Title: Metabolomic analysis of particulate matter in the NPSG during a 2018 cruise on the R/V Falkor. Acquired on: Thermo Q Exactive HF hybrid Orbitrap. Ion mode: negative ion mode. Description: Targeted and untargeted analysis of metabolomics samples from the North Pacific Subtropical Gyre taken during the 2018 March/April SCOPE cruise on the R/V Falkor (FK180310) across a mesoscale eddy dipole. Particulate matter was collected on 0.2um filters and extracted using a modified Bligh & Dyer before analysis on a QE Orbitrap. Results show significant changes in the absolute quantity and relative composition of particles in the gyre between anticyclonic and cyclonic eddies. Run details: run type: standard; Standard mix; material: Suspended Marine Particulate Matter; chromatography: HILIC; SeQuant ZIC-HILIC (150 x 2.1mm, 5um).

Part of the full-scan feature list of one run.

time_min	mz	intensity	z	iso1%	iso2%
0.08	61.987	1.0e7	-	-	-
0.08	107.035	9.3e6	-	-	-
0.08	83.024	8.4e6	-	-	-
0.08	68.013	4.3e6	-	-	-
0.08	122.035	3.4e6	-	-	-
0.08	82.029	2.6e6	-	-	-
0.08	131.035	2.4e6	-	-	-
0.08	108.019	1.7e6	-	-	-
0.08	159.067	1.7e6	-	-	-
0.08	99.925	1.6e6	-	-	-
0.08	171.067	1.6e6	-	-	-
0.08	86.024	1.4e6	-	-	-
0.08	98.024	1.0e6	-	-	-
0.08	137.035	1.0e6	-	-	-
0.08	96.008	7.9e5	-	-	-
0.08	138.030	7.3e5	-	-	-
0.08	140.046	7.2e5	-	-	-
0.08	114.018	6.0e5	-	-	-
0.08	72.992	5.8e5	-	-	-
0.12	135.944	6.2e6	-	-	-
0.12	137.940	2.5e6	-	-	-
0.14	283.264	8.6e6	1	20	-
0.14	255.233	6.9e6	1	17	-
0.14	122.966	2.5e6	-	-	-
0.14	188.939	1.7e6	-	-	-
0.14	162.959	1.6e6	-	-	-
0.14	228.932	1.5e6	-	-	-
0.16	116.927	1.7e7	-	-	-
0.16	194.905	3.1e6	-	-	-
0.16	117.928	1.9e6	-	-	-
0.16	114.933	8.6e5	-	-	-
0.17	212.075	2.1e7	-	-	-
0.17	106.040	9.7e6	-	-	-
0.17	85.998	2.7e6	-	-	-
0.17	83.024	2.0e6	-	-	-
0.17	66.009	2.0e6	-	-	-
0.17	109.040	1.5e6	-	-	-
0.17	91.029	1.2e6	-	-	-
0.17	214.070	8.6e5	-	-	-
0.17	171.067	7.4e5	-	-	-
0.17	118.040	7.3e5	-	-	-
0.17	92.024	6.1e5	-	-	-
0.17	82.029	5.5e5	-	-	-
0.19	61.987	3.1e6	-	-	-
0.19	107.035	2.7e6	-	-	-
0.19	132.056	1.5e6	-	-	-
0.19	105.045	7.4e5	-	-	-
0.22	61.001	9.7e5	-	-	-
0.23	60.967	6.1e5	-	-	-
0.25	60.983	9.7e5	-	-	-
0.30	106.040	7.3e6	1	6	-
0.30	83.024	2.5e6	-	-	-
0.30	65.013	7.6e5	-	-	-
0.30	92.024	7.3e5	-	-	-
0.30	82.040	7.0e5	-	-	-
0.30	82.029	6.1e5	-	-	-
0.30	68.013	6.0e5	-	-	-
0.32	60.983	9.4e5	-	-	-
0.35	166.054	8.9e5	-	-	-
0.36	61.987	2.4e6	-	-	-
0.36	249.977	6.8e5	-	-	-
0.40	61.115	6.3e5	-	-	-
0.40	60.870	6.0e5	-	-	-
0.50	107.035	2.8e6	-	-	-
0.50	132.056	1.8e6	-	-	-
0.50	171.067	6.6e5	-	-	-
0.50	131.035	6.5e5	-	-	-
0.50	65.013	6.2e5	-	-	-
0.50	118.040	6.1e5	-	-	-
0.54	60.870	5.7e5	-	-	-
0.57	106.040	8.6e6	1	6	-
0.57	109.040	2.0e6	-	-	-
0.57	107.035	2.0e6	-	-	-
0.57	91.029	1.6e6	-	-	-
0.57	82.040	8.1e5	-	-	-
0.57	82.029	7.6e5	-	-	-
0.57	92.024	7.5e5	-	-	-
0.65	60.983	9.4e5	-	-	-
0.72	106.040	7.3e6	-	-	-
0.72	107.035	2.1e6	-	-	-
0.72	132.056	1.4e6	-	-	-
0.72	131.035	7.7e5	-	-	-
0.72	120.056	7.1e5	-	-	-
0.72	130.040	6.7e5	-	-	-
0.72	105.045	5.9e5	-	-	-
0.72	118.040	5.8e5	-	-	-
0.74	61.001	6.9e5	-	-	-
0.86	83.024	2.3e6	-	-	-
0.95	60.983	9.8e5	-	-	-
0.97	60.967	6.9e5	-	-	-
1.06	61.017	7.1e5	-	-	-
1.08	60.983	1.0e6	-	-	-
1.17	61.001	7.7e5	-	-	-
1.19	65.013	7.9e5	-	-	-
1.19	82.040	6.7e5	-	-	-
1.19	92.024	6.0e5	-	-	-
1.29	74.993	1.6e6	-	-	-
1.42	171.067	5.6e5	-	-	-
1.52	60.869	5.7e5	-	-	-
1.65	116.927	1.5e6	-	-	-
1.65	333.192	6.7e5	1	24	-
1.69	287.119	1.7e6	1	25	-
1.71	61.001	1.1e6	-	-	-
1.77	135.008	6.0e6	1	7	-
1.77	157.122	7.4e5	1	10	-
1.78	273.104	6.4e5	1	20	-
1.80	289.099	8.9e5	1	21	-
1.83	61.115	6.5e5	-	-	-
1.85	247.119	5.6e5	-	-	-
1.86	107.049	1.6e6	1	9	-
1.86	231.087	5.8e5	-	-	-
1.88	116.927	1.5e6	-	-	-
1.97	106.040	5.3e6	-	-	-
1.98	144.044	2.7e6	-	-	-
1.98	60.983	8.9e5	-	-	-
1.98	101.023	6.4e5	-	-	-
2.06	114.935	8.5e5	-	-	-
2.07	163.076	1.1e6	-	-	-
2.07	82.040	6.8e5	-	-	-
2.10	114.935	7.4e5	-	-	-
2.13	270.027	3.0e6	1	12	9
2.13	109.040	1.3e6	-	-	-
2.13	65.013	6.0e5	-	-	-
2.16	175.097	1.1e6	-	-	-
2.18	115.075	2.0e6	-	-	-
2.18	137.023	1.3e6	1	14	-
2.18	277.129	9.2e5	1	17	-
2.18	93.033	7.5e5	-	-	-
2.20	145.086	1.4e6	-	-	-
2.21	161.081	3.5e6	1	7	-
2.26	99.008	5.9e6	1	6	-
2.32	200.962	5.7e5	-	-	-
2.36	74.993	3.3e6	-	-	-
2.38	60.983	9.9e5	-	-	-
2.39	134.046	6.2e6	1	6	-
2.39	131.070	2.5e6	-	-	-
2.41	106.040	5.7e6	-	-	-
2.41	204.124	5.0e6	-	-	-
2.41	101.023	2.0e6	-	-	-
2.41	107.035	1.9e6	-	-	-
2.41	109.040	1.4e6	-	-	-
2.41	132.056	1.0e6	-	-	-
2.41	61.001	6.9e5	-	-	-
2.41	101.060	6.1e5	-	-	-
2.42	60.008	2.0e6	-	-	-
2.47	116.927	9.9e5	-	-	-
2.47	92.024	6.4e5	-	-	-
2.48	60.983	9.1e5	-	-	-
2.60	60.983	8.7e5	-	-	-
2.65	106.040	7.8e6	-	-	-
2.65	107.035	2.2e6	-	-	-
2.65	132.056	1.4e6	-	-	-
2.65	91.029	1.1e6	-	-	-
2.65	120.056	8.0e5	-	-	-
2.65	105.045	6.6e5	-	-	-
2.65	92.024	6.3e5	-	-	-
2.65	130.040	5.8e5	-	-	-
2.73	114.935	8.1e5	-	-	-
2.73	147.065	7.3e5	-	-	-
2.74	125.034	1.5e6	-	-	-
2.77	60.983	9.6e5	-	-	-
2.80	125.035	1.6e6	-	-	-
2.80	114.935	6.2e5	-	-	-
2.82	121.028	9.1e5	-	-	-
2.91	76.969	1.1e6	-	-	-
2.94	61.017	6.2e5	-	-	-
2.96	83.024	2.2e6	-	-	-
2.99	60.983	1.0e6	-	-	-
3.00	79.956	6.4e5	-	-	-
3.02	123.011	1.6e7	-	-	-
3.02	337.906	1.7e6	-	-	-
3.02	114.935	9.3e5	-	-	-
3.02	125.007	7.0e5	-	-	-
3.03	272.083	7.5e5	-	-	-
3.06	148.062	8.0e6	-	-	-
3.08	124.014	5.6e5	-	-	-
3.09	101.023	2.2e6	-	-	-
3.09	61.001	8.4e5	-	-	-
3.11	114.935	1.2e6	-	-	-
3.15	106.040	5.0e6	-	-	-
3.15	131.034	7.8e5	-	-	-
3.17	339.904	7.8e5	-	-	-
3.17	164.107	7.3e5	-	-	-
3.20	134.046	3.9e6	-	-	-
3.20	82.040	7.2e5	-	-	-
3.20	82.029	6.2e5	-	-	-
3.20	65.013	6.2e5	-	-	-
3.20	92.024	5.9e5	-	-	-
3.21	106.040	6.7e6	1	6	-
3.21	107.035	1.9e6	-	-	-
3.21	109.040	1.5e6	1	6	-
3.21	132.056	1.2e6	-	-	-
3.21	60.983	9.5e5	-	-	-
3.21	91.029	8.9e5	-	-	-
3.21	120.056	6.0e5	-	-	-
3.21	105.045	5.8e5	-	-	-
3.21	130.040	5.7e5	-	-	-
3.26	103.039	1.1e6	-	-	-
3.29	106.040	6.4e6	-	-	-
3.29	132.056	1.2e6	-	-	-
3.33	114.935	8.3e5	-	-	-
3.41	87.044	6.3e5	-	-	-
3.49	80.964	7.6e5	-	-	-
3.50	74.993	2.0e6	-	-	-
3.52	140.968	6.7e6	-	-	-
3.52	142.963	6.3e5	-	-	-
3.53	111.019	2.2e6	1	5	-
3.53	60.983	9.0e5	-	-	-
3.63	106.040	6.2e6	-	-	-
3.63	107.035	1.5e6	-	-	-
3.63	91.029	8.0e5	-	-	-
3.70	114.935	7.1e5	-	-	-
3.72	60.983	8.0e5	-	-	-
3.78	122.024	1.8e6	1	9	-
3.78	60.983	9.8e5	-	-	-
3.81	135.030	1.9e6	-	-	-
3.82	106.040	5.9e6	-	-	-
3.84	132.056	1.0e6	-	-	-
3.84	114.935	7.6e5	-	-	-
3.85	94.979	7.1e6	-	-	-
3.87	60.983	9.4e5	-	-	-
3.88	107.035	1.5e6	-	-	-
3.94	134.046	7.5e6	1	6	4
3.94	61.017	6.1e5	-	-	-
3.96	60.967	6.1e5	-	-	-
3.97	108.021	9.8e5	-	-	-
3.99	115.039	7.3e5	-	-	-
4.02	108.021	1.3e6	-	-	-
4.05	153.018	1.2e7	1	8	1
4.06	109.028	1.6e6	-	-	-
4.09	114.935	7.5e5	-	-	-
4.12	60.983	9.1e5	-	-	-
4.14	108.021	7.9e5	-	-	-
4.18	114.935	7.1e5	-	-	-
4.23	60.983	9.5e5	-	-	-
4.24	106.040	4.6e6	-	-	-
4.24	83.024	1.8e6	-	-	-
4.24	109.040	1.0e6	-	-	-
4.24	91.029	6.9e5	-	-	-
4.38	114.935	7.1e5	-	-	-
4.38	61.017	5.7e5	-	-	-
4.40	79.956	8.7e5	-	-	-
4.41	108.995	1.5e7	1	3	4
4.46	60.967	7.0e5	-	-	-
4.47	73.028	2.5e6	-	-	-
4.49	107.035	1.3e6	-	-	-
4.49	60.983	1.0e6	-	-	-
4.58	114.935	8.1e5	-	-	-
4.62	120.056	6.2e5	-	-	-
4.63	106.040	1.1e7	1	5	-
4.63	83.024	3.8e6	-	-	-
4.63	107.035	2.6e6	-	-	-
4.63	109.040	1.8e6	-	-	-
4.63	91.029	1.4e6	-	-	-
4.63	65.013	1.2e6	-	-	-
4.63	92.024	1.2e6	-	-	-
4.63	82.040	1.1e6	-	-	-
4.63	82.029	8.3e5	-	-	-
4.63	68.013	8.3e5	-	-	-
4.63	65.997	7.3e5	-	-	-
4.63	134.035	6.8e5	-	-	-
4.63	105.045	6.7e5	-	-	-
4.63	131.035	6.2e5	-	-	-
4.63	150.066	5.9e5	-	-	-
4.66	73.028	5.3e6	-	-	-
4.66	60.983	9.3e5	-	-	-
4.86	60.983	9.9e5	-	-	-
4.88	107.035	2.6e6	-	-	-
4.88	132.056	1.5e6	-	-	-
4.88	120.056	7.8e5	-	-	-
4.88	130.040	7.6e5	-	-	-
4.88	131.035	7.5e5	-	-	-
4.88	105.045	6.9e5	-	-	-
4.88	118.040	6.8e5	-	-	-
4.89	166.017	1.8e7	1	5	5
4.89	111.019	2.7e6	1	6	-
4.91	410.088	1.4e6	1	16	-
4.91	102.027	1.1e6	-	-	-
4.98	243.062	1.3e6	-	-	-
4.98	60.967	6.3e5	-	-	-
5.03	370.975	2.5e6	1	11	-
5.04	107.035	1.6e6	-	-	-
5.06	61.017	6.2e5	-	-	-
5.07	60.983	9.8e5	-	-	-
5.07	188.905	7.1e5	-	-	-
5.07	61.001	5.6e5	-	-	-
5.09	126.904	3.8e7	-	-	-
5.10	61.987	3.7e6	-	-	-
5.12	316.739	3.2e6	-	-	-
5.12	318.737	1.5e6	-	-	-
5.15	443.644	9.4e5	-	-	-
5.30	60.982	7.4e5	-	-	-
5.32	106.040	5.7e6	-	-	-
5.38	61.002	6.0e5	-	-	-
5.39	102.027	2.2e6	-	-	-
5.41	103.039	4.5e6	1	4	-
5.47	120.056	5.6e5	-	-	-
5.48	135.030	2.2e6	1	8	-
5.56	60.983	1.0e6	-	-	-
5.68	60.992	5.5e8	-	-	-
5.68	62.996	6.2e6	-	-	-
5.68	61.987	1.7e6	-	-	-
5.79	114.935	8.1e5	-	-	-
5.86	61.001	1.1e6	-	-	-
5.89	106.040	7.2e6	-	-	-
5.89	83.024	2.4e6	-	-	-
5.89	107.035	1.7e6	-	-	-
5.89	109.040	1.4e6	-	-	-
5.89	91.029	1.1e6	-	-	-
5.89	82.040	7.3e5	-	-	-
5.89	92.024	7.1e5	-	-	-
5.89	65.013	6.6e5	-	-	-
5.89	68.013	5.9e5	-	-	-
5.89	82.029	5.7e5	-	-	-
5.91	60.983	9.6e5	-	-	-
5.91	61.996	7.9e5	-	-	-
6.00	60.966	8.3e5	-	-	-
6.00	61.017	7.9e5	-	-	-
6.03	83.013	1.1e6	-	-	-
6.06	103.027	1.5e6	-	-	-
6.06	100.039	7.5e5	-	-	-
6.15	102.027	1.0e7	-	-	-
6.16	131.035	5.7e5	-	-	-
6.22	101.023	2.3e8	-	-	-
6.43	106.040	1.1e7	1	5	-
6.43	83.024	3.7e6	-	-	-
6.43	107.035	2.5e6	-	-	-
6.43	109.040	2.5e6	-	-	-
6.43	91.029	1.7e6	-	-	-
6.43	132.056	1.6e6	-	-	-
6.43	82.040	1.2e6	-	-	-
6.43	65.013	1.1e6	-	-	-
6.43	92.024	1.1e6	-	-	-
6.43	82.029	1.0e6	-	-	-
6.43	68.013	9.9e5	-	-	-
6.43	105.045	8.1e5	-	-	-
6.43	81.045	6.8e5	-	-	-
6.43	123.055	6.8e5	-	-	-
6.43	65.997	6.5e5	-	-	-
6.43	120.056	6.3e5	-	-	-
6.43	130.040	6.1e5	-	-	-
6.43	111.055	6.0e5	-	-	-
6.43	186.078	5.7e5	-	-	-
6.45	100.039	9.8e5	-	-	-
6.46	60.967	7.0e5	-	-	-
6.54	328.046	5.0e6	1	12	-
6.56	61.001	9.3e5	-	-	-
6.57	106.040	7.6e6	-	-	-
6.57	107.035	1.9e6	-	-	-
6.57	132.056	1.3e6	-	-	-
6.57	92.024	7.7e5	-	-	-
6.57	82.040	6.8e5	-	-	-
6.60	61.115	6.4e5	-	-	-
6.63	60.983	1.0e6	-	-	-
6.65	117.018	6.9e5	-	-	-
6.77	60.983	9.4e5	-	-	-
6.80	135.030	6.5e5	-	-	-
6.88	267.074	3.6e6	1	12	-
6.89	60.983	9.1e5	-	-	-
6.89	60.870	5.6e5	-	-	-
6.91	102.027	2.1e6	-	-	-
6.92	132.983	1.2e6	-	-	-
6.97	61.001	1.0e6	-	-	-
6.97	60.983	7.2e5	-	-	-
7.02	172.007	1.2e7	1	7	5
7.06	137.023	3.0e6	1	10	-
7.08	124.990	1.4e7	1	2	5
7.09	103.039	4.6e7	1	4	-
7.09	93.033	1.3e6	-	-	-
7.09	61.017	7.6e5	-	-	-
7.09	60.967	6.6e5	-	-	-
7.11	85.028	2.1e6	-	-	-
7.12	60.008	1.7e6	-	-	-
7.12	114.935	7.5e5	-	-	-
7.15	60.983	9.4e5	-	-	-
7.25	292.104	1.3e6	1	14	-
7.25	132.056	1.2e6	1	8	-
7.25	91.029	9.5e5	-	-	-
7.25	120.056	5.8e5	-	-	-
7.32	242.078	2.3e6	1	13	-
7.38	106.040	7.7e6	1	6	-
7.38	107.035	2.8e6	-	-	-
7.38	83.024	1.9e6	-	-	-
7.38	109.040	1.8e6	-	-	-
7.38	65.013	6.7e5	-	-	-
7.38	92.024	6.7e5	-	-	-
7.38	131.035	6.2e5	-	-	-
7.50	150.041	1.1e6	-	-	-
7.52	60.983	9.3e5	-	-	-
7.53	60.967	6.0e5	-	-	-
7.58	60.983	9.6e5	-	-	-
7.70	61.017	5.9e5	-	-	-
7.72	248.973	4.9e7	-	-	-
7.72	103.039	1.9e6	-	-	-
7.72	172.007	9.2e5	-	-	-
7.72	172.957	7.7e5	-	-	-
7.72	173.045	5.5e5	-	-	-
7.79	134.981	7.1e5	-	-	-
7.81	93.045	1.9e6	1	5	-
7.82	137.035	2.4e6	1	9	-
